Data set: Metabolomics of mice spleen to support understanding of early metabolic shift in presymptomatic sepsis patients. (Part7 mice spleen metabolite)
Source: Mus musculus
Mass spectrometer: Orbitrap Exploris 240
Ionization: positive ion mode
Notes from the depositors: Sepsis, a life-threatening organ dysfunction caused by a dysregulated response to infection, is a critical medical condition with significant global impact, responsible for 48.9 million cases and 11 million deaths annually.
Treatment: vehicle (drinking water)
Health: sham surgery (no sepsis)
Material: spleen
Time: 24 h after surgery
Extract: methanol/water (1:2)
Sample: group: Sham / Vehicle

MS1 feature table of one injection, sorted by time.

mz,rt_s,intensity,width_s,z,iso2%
147.076,275,2.1e5,3,-,-
310.140,276,2.0e6,3,1,-
408.189,276,1.6e6,3,2,-
297.108,276,1.3e6,3,-,-
229.118,276,1.2e6,3,1,-
197.090,276,1.1e6,3,-,-
143.082,276,6.9e5,3,-,-
407.686,276,4.4e5,3,-,-
657.901,276,4.4e5,3,-,-
347.229,276,4.3e5,3,-,-
307.169,276,3.7e5,3,-,-
284.122,276,3.6e5,3,-,-
115.087,276,3.1e5,3,-,-
761.453,276,3.0e5,3,-,-
619.876,276,3.0e5,3,-,-
282.143,276,3.0e5,3,-,-
364.065,276,2.5e5,3,-,-
283.129,276,1.8e6,3,-,-
86.096,276,1.1e6,3,-,-
388.255,276,7.5e5,4,-,-
648.632,276,6.6e5,3,-,-
249.108,276,5.2e5,4,-,-
648.884,276,4.4e5,2,-,-
374.240,276,3.9e5,3,-,-
519.107,276,3.4e5,2,-,-
666.440,276,3.3e5,2,-,-
468.220,276,3.3e5,3,-,-
345.002,276,3.2e5,3,-,-
215.139,276,2.8e5,3,-,-
112.051,277,1.8e6,3,-,-
338.075,277,1.7e6,3,-,-
540.986,277,5.8e5,3,3,-
283.033,277,3.0e5,3,-,-
410.234,277,2.7e5,2,-,-
133.050,277,2.1e5,3,-,-
277.103,278,1.7e6,3,-,-
90.055,278,9.9e5,3,-,-
150.058,278,8.0e5,3,-,-
219.098,278,4.9e5,3,-,-
258.108,278,4.7e5,3,-,-
